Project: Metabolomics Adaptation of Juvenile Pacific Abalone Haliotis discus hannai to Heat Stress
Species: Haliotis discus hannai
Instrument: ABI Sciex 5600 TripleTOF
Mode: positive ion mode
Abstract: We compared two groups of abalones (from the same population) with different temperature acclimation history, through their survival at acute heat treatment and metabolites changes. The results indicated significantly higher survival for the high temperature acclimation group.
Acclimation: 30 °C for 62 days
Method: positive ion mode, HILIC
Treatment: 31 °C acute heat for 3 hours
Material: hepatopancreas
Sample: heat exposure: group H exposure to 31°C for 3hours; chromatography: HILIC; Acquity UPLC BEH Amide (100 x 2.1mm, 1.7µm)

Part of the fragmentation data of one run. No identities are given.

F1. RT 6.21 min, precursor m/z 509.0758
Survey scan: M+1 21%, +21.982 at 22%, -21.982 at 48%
mz,intensity
70.0700,4
179.0503,4
213.0148,9
219.0956,4
227.0667,26
235.0036,4
249.0482,24
255.0607,7
310.1656,5
325.0404,4
329.0047,5
345.9588,4
347.0182,100
491.2498,4

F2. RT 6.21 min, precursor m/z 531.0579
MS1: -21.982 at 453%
mz,intensity
101.0769,14
114.0943,29
272.1263,29
277.0442,57
347.0156,100
350.9902,87
355.2363,29
399.1016,29
415.1521,29
434.1971,29
468.3109,29
486.3008,43
509.2649,29
513.1093,29

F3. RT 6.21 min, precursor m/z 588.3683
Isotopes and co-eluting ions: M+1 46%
mz,intensity
84.0840,5
154.0503,2
189.1625,2
202.0696,5
231.0972,7
257.1295,2
261.1198,2
301.1178,2
312.1611,2
456.1658,5
486.3225,5
531.2679,5
544.2897,5
588.3740,100

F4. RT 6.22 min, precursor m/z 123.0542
mz,intensity
43.0408,21
51.0318,21
52.0244,50
53.0429,25
55.0636,21
57.0372,21
68.0521,21
77.0438,21
78.0412,50
80.0527,100
81.0212,21
83.0666,21
85.9329,21
94.0737,25

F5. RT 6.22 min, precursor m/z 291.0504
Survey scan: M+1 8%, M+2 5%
mz,intensity
69.0107,8
86.0371,100
108.9981,6
113.0475,28
136.0089,8
139.0245,9
151.0615,11
163.0200,6
166.0374,7
167.0602,6
168.0880,8
194.0683,6
206.0260,9
231.0160,9

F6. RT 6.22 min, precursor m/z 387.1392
mz,intensity
57.0351,4
69.0329,11
73.0308,7
85.0325,5
97.0311,34
115.0404,14
123.0567,100
133.0539,20
139.0377,7
145.0516,6
157.0490,11
184.0717,8
187.0617,17
208.1372,6

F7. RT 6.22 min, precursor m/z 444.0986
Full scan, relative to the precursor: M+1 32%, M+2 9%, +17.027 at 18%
mz,intensity
123.0551,33
127.0337,54
130.1009,15
139.0328,25
142.0346,15
155.0268,25
156.0609,46
170.0284,20
172.0555,15
222.0717,20
245.0571,20
266.0591,100
369.0721,30
444.0944,55

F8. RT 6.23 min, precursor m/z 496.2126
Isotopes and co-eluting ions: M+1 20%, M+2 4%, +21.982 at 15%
mz,intensity
134.0803,16
180.0652,21
181.0490,15
196.0997,21
221.0928,9
222.0759,9
240.0846,24
296.1106,8
311.1564,12
355.1462,63
373.1544,100
391.1659,52
460.1874,34
478.1911,25

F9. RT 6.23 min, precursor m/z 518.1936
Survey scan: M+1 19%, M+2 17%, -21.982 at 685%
mz,intensity
118.0884,6
134.0836,6
221.0865,9
236.0906,12
310.1285,9
343.1469,37
355.1436,27
369.1531,31
373.1598,75
391.1770,12
413.1531,100
460.1935,12
478.2033,9
518.1958,19

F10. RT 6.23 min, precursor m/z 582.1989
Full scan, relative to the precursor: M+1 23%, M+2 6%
mz,intensity
580.4012,1
582.1935,100

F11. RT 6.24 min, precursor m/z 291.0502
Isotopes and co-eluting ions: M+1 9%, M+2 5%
mz,intensity
69.0095,6
86.0371,100
100.0792,8
108.9981,9
113.0490,29
125.0459,5
136.0122,6
139.0278,12
151.0615,13
166.0392,5
167.0547,6
168.0898,7
194.0643,5
231.0203,9

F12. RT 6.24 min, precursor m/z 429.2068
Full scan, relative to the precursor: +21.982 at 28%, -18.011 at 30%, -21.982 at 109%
mz,intensity
86.1023,40
114.0958,60
185.0434,40
186.0771,40
210.1511,60
227.1832,40
228.1840,40
241.1221,60
300.1578,100
337.2143,60
352.1521,40
354.2332,40
355.2204,40
370.1555,80

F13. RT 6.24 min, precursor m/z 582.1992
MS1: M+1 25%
mz,intensity
582.1901,100

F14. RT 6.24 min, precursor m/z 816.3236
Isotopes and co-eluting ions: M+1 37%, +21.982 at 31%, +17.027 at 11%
mz,intensity
211.1055,14
469.1872,21
582.1935,100
816.3147,2

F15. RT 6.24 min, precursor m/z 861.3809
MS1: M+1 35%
mz,intensity
211.1055,46
348.1343,4
469.1872,100
576.2547,3
816.3147,16
816.6640,3
843.4079,3

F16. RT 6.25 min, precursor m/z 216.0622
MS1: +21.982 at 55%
mz,intensity
43.0574,3
44.0525,100
71.0865,7
98.9843,4
109.0803,3
170.1531,11
171.1572,12

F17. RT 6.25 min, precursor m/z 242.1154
mz,intensity
44.0525,7
60.0824,4
71.0877,4
79.0550,4
96.0797,4
109.0084,7
114.0914,11
150.0701,100
165.0322,4
168.0771,47
170.1586,4
171.1591,5
224.1015,12
242.1161,7

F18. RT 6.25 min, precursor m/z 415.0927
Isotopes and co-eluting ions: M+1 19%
mz,intensity
70.0665,4
85.0325,4
86.0346,4
127.0354,4
143.0295,4
164.0714,4
171.0083,4
198.1556,4
239.1124,4
316.1464,4
354.1329,4
369.0939,6
397.1307,6
415.0922,100

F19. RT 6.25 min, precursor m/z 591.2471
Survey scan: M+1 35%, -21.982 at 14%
mz,intensity
546.2259,1
574.2159,1
591.2444,100

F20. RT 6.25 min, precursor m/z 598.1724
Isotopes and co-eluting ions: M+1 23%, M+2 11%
mz,intensity
546.2456,2
580.4083,4
581.3972,2
591.2410,100

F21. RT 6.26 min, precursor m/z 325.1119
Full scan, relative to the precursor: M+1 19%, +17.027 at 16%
mz,intensity
46.0682,67
61.0294,67
84.0480,100
85.0312,67
97.0311,100
98.0567,67
114.0944,67
127.0417,67
128.0765,67
130.0914,67
136.0368,67
179.0466,67
180.1464,67
234.0547,100

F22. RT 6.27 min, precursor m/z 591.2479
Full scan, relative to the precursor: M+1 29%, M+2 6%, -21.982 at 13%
mz,intensity
136.0663,1
348.0715,1
428.0350,2
524.0440,1
574.2125,1
591.2410,100

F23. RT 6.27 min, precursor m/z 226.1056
mz,intensity
41.0473,50
68.0510,100
69.0703,50
71.0782,100
84.0544,50
88.0219,50
89.0599,50
96.0811,50
97.0934,50
99.0962,50
107.0527,50
120.0573,100
166.0356,50
167.0112,50

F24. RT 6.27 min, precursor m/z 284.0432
mz,intensity
60.0497,33
68.0522,33
70.0677,100
73.0296,33
85.0325,33
95.0398,33
96.0825,33
100.0314,33
110.0777,33
114.0929,67
126.0285,67
140.0687,67
152.0581,100
185.0588,67

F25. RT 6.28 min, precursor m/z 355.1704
mz,intensity
58.0681,32
70.0712,32
84.0841,64
87.0464,32
112.0755,32
128.0749,32
129.0532,32
131.0500,32
202.0617,80
209.1034,64
235.0813,48
250.0984,48
252.1069,100
268.1791,64

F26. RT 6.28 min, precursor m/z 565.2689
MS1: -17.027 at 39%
mz,intensity
126.0584,5
139.0361,5
156.0434,5
173.0930,5
201.0901,10
219.1331,21
224.1330,5
302.1381,10
348.1659,26
401.2073,10
419.2050,100
461.2252,10
547.2346,10
548.2772,10

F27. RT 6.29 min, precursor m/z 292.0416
mz,intensity
55.0595,3
84.0441,13
100.0792,22
102.0570,7
111.0454,11
127.0353,100
128.0717,58
130.0512,8
139.0311,9
142.0916,5
145.0990,7
148.0593,10
156.0591,5
202.0736,5

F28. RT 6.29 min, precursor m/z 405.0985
mz,intensity
141.0499,3
173.0393,5
185.0377,3
202.0656,100
215.0439,3
387.1297,3

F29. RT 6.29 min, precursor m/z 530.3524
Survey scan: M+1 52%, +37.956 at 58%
mz,intensity
70.0665,6
72.0852,6
86.0997,6
110.0614,6
112.0755,6
202.0656,100
337.2040,12
383.0320,18
387.1242,12
405.1602,12
467.3110,12
471.2654,12
485.3221,35
486.3256,12

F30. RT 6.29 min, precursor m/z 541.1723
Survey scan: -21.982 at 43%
mz,intensity
136.0613,8
221.1367,8
245.1495,8
288.1512,8
379.1229,8
428.0261,12
449.2144,8
473.2045,8
485.3221,8
512.2630,8
523.2624,12
530.2125,8
530.3582,25
541.1731,100

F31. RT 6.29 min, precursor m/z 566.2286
mz,intensity
99.0472,13
115.0404,7
120.0649,7
133.0474,10
159.0665,17
173.0874,7
179.0540,100
191.0924,22
197.0631,13
204.0842,13
217.1158,24
244.0769,10
420.2154,13
541.1763,17

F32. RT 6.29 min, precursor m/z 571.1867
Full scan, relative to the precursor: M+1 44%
mz,intensity
102.0584,11
171.0763,22
179.0672,22
204.0882,33
213.0886,71
231.0972,100
371.2188,22
405.1517,22
457.2259,33
548.2573,22
553.1576,22
553.3724,22
554.2356,33
566.1825,33

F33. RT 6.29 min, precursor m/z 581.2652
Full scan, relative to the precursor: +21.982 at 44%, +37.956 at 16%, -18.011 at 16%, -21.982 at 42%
mz,intensity
134.0917,14
187.1060,20
196.1017,20
205.1214,20
213.0886,14
345.1412,14
355.1489,34
373.1599,70
377.1555,14
391.1659,27
418.1985,14
435.1991,27
571.1823,34
581.2581,100

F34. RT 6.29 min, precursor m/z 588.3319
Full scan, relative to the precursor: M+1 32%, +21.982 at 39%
mz,intensity
118.0853,20
127.0369,20
129.1043,20
138.0635,40
184.0774,100
197.0710,20
202.0676,20
213.0866,60
231.0972,60
373.1599,40
414.1392,40
469.2724,60
544.2012,40
581.2513,60

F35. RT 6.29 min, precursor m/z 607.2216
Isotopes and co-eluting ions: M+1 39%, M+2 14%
mz,intensity
184.0793,25
213.0804,25
243.1119,25
244.1143,25
280.0861,25
348.0923,25
349.1812,25
349.9353,25
369.1612,25
469.2663,50
478.1542,50
562.1938,50
588.3059,100
589.1617,50

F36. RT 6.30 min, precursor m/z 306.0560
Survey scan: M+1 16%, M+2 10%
mz,intensity
84.0468,5
85.0871,2
100.0793,2
114.0960,4
121.9960,4
127.0339,100
128.0719,6
130.0498,5
139.0346,5
140.0040,5
148.0612,5
167.9953,6
186.0064,18
306.0567,4

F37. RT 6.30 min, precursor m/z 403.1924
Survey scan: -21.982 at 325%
mz,intensity
70.0678,17
83.0667,8
84.0494,17
114.0930,17
127.0355,41
184.0834,17
196.1354,41
238.1727,17
240.1024,25
258.1133,17
288.1349,17
306.1453,25
323.1967,25
403.1974,100

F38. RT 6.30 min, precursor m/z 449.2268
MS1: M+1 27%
mz,intensity
60.0836,13
84.0855,13
85.0300,20
130.0899,20
149.1027,20
157.0475,27
202.0679,91
266.0344,20
284.0420,71
301.1060,20
302.0627,20
405.1354,20
413.1424,20
449.2271,100

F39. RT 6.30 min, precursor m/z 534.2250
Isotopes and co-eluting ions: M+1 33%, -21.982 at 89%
mz,intensity
88.0220,4
111.0397,4
141.0184,4
147.1171,4
157.0827,4
187.0678,4
192.0263,26
202.0699,7
223.1057,7
429.1293,7
477.1691,18
477.2980,7
516.1832,11
534.2267,100

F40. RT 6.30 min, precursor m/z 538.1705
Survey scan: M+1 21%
mz,intensity
147.0677,1
148.0612,1
170.0451,1
223.0616,2
281.0587,2
283.0435,3
310.1736,1
391.0887,1
406.1175,1
417.0303,3
494.2733,1
520.1658,2
534.2333,2
538.1706,100

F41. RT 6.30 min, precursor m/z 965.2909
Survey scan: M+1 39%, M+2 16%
mz,intensity
73.0489,2
204.0885,2
282.0514,2
391.1025,2
417.0389,2
477.1537,2
493.2179,2
520.1562,2
538.1706,31
538.2879,3
696.2999,2
738.1710,2
818.0111,2
965.2780,100

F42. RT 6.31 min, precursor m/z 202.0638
mz,intensity
56.0525,26
84.0481,100
102.0557,2
156.1436,3

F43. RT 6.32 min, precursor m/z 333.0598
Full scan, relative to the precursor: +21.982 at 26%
mz,intensity
56.9662,5
81.0365,5
84.0829,5
87.1029,5
104.1087,7
121.9945,7
127.0355,5
128.0369,5
140.0023,15
159.1146,7
167.9990,36
186.0064,100
201.1003,7
270.0282,7

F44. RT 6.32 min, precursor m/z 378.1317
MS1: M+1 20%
mz,intensity
71.0522,7
85.0287,5
86.0620,5
111.0471,5
112.0861,5
125.0634,5
127.0323,9
128.0417,7
135.0929,5
141.0518,9
156.0593,9
185.0379,11
186.0064,7
202.0619,100

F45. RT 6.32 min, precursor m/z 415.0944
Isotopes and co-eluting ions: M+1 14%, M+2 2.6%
mz,intensity
103.0419,1
160.9920,1
299.1317,1
369.0862,4
415.0898,100

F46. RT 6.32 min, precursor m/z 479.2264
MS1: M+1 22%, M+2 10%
mz,intensity
114.1050,6
244.2112,25
369.0916,2
392.1983,3
415.0927,100
461.2076,4
462.1920,3
479.2249,28

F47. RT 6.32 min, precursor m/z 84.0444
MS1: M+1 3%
mz,intensity
41.0428,29
41.9189,3
42.0372,20
43.0593,7
44.0152,7
46.0081,3
46.9701,3
53.0102,3
54.0145,3
55.0240,7
56.0545,100
59.0553,3
66.0431,7

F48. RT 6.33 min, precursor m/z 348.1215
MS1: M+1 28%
mz,intensity
84.0467,5
97.0311,24
98.9856,7
100.0764,5
114.0913,7
127.0337,5
128.0399,9
129.0612,5
130.0512,5
136.0613,11
139.0377,5
141.0499,11
185.0358,9
202.0616,100

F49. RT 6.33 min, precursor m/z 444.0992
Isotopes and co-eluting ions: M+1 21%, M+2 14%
mz,intensity
127.0322,82
136.0433,17
139.0361,29
155.0286,29
156.0609,23
170.0302,23
172.0518,23
200.0511,23
202.0636,100
234.0417,29
266.0569,80
369.0640,38
426.1327,23
444.1033,51

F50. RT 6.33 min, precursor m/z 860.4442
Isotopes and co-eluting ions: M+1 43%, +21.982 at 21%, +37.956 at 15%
mz,intensity
86.1023,1
136.0646,3
173.0745,1
347.0078,1
348.0661,56
359.1111,1
399.1690,1
428.0232,1
439.1039,29
535.1163,3
786.1453,10
786.4527,3
843.4120,3
860.4416,100

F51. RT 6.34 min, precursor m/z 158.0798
mz,intensity
41.0410,33
43.0196,33
57.0712,33
58.0606,33
67.0588,33
70.0630,33
71.0616,33
72.0864,33
83.0666,33
84.0918,33
85.0558,67
95.0905,100
96.0439,33
98.0553,33

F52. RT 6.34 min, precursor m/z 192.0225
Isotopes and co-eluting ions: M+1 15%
mz,intensity
43.0215,5
46.0720,5
56.0524,16
60.0595,5
62.9846,7
68.0533,10
70.0677,7
82.0642,5
83.0602,39
84.0454,100
85.0286,5
100.0764,5
111.0588,7
130.0576,12

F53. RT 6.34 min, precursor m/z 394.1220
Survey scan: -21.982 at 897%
mz,intensity
70.0688,5
86.0958,11
87.0476,7
89.0612,5
128.0701,7
146.9840,7
184.0736,100
189.0795,7
210.1470,28
211.0525,11
227.1769,7
228.1628,9
266.1875,11
335.0450,40

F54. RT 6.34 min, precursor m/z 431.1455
mz,intensity
70.0688,6
116.0737,12
127.0353,12
128.0431,18
134.0266,18
147.0794,12
157.0420,100
173.1022,12
335.0425,18
369.1369,12
377.1254,12
394.2374,12
395.1252,31
413.1303,31

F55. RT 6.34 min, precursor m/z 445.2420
mz,intensity
112.0874,10
127.0337,10
142.0346,10
170.0266,10
173.0541,10
203.0656,10
209.0931,10
299.1750,10
316.1637,10
341.0106,10
400.2113,15
427.1399,10
427.2444,10
445.2471,100

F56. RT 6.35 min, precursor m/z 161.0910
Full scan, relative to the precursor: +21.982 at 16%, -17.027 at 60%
mz,intensity
40.9906,50
42.0354,50
43.0197,100
44.0152,100
55.0627,50
56.0514,50
59.0521,50
69.0353,50
71.0593,50
79.0325,50
81.0339,50
85.0313,100
102.0570,100
109.0305,100

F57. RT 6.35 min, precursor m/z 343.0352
mz,intensity
58.0671,5
69.0388,2
70.0701,2
81.0744,2
84.0854,3
85.0715,2
97.0298,100
100.0778,9
111.0470,3
112.0518,2
114.0929,6
127.0323,2
237.0094,6
343.0327,8

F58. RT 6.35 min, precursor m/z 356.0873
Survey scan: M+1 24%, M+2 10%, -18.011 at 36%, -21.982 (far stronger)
mz,intensity
70.0689,5
95.0508,5
97.0298,8
100.0722,5
112.0860,5
127.0386,8
130.0978,8
149.0168,27
150.0254,8
190.0664,24
207.0177,8
224.0490,100
282.0535,8
356.0820,50

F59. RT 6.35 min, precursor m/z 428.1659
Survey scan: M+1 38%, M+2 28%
mz,intensity
70.0677,23
85.0326,6
86.1011,11
104.1130,32
144.0684,11
176.0899,11
184.0737,100
196.1313,17
198.1458,11
210.1472,11
224.0469,17
323.1964,11
356.0899,17
411.2278,11

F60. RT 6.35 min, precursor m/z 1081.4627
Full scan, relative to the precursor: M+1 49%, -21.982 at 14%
mz,intensity
633.2663,50
655.2694,50
666.3121,50
669.2571,75
688.2798,100
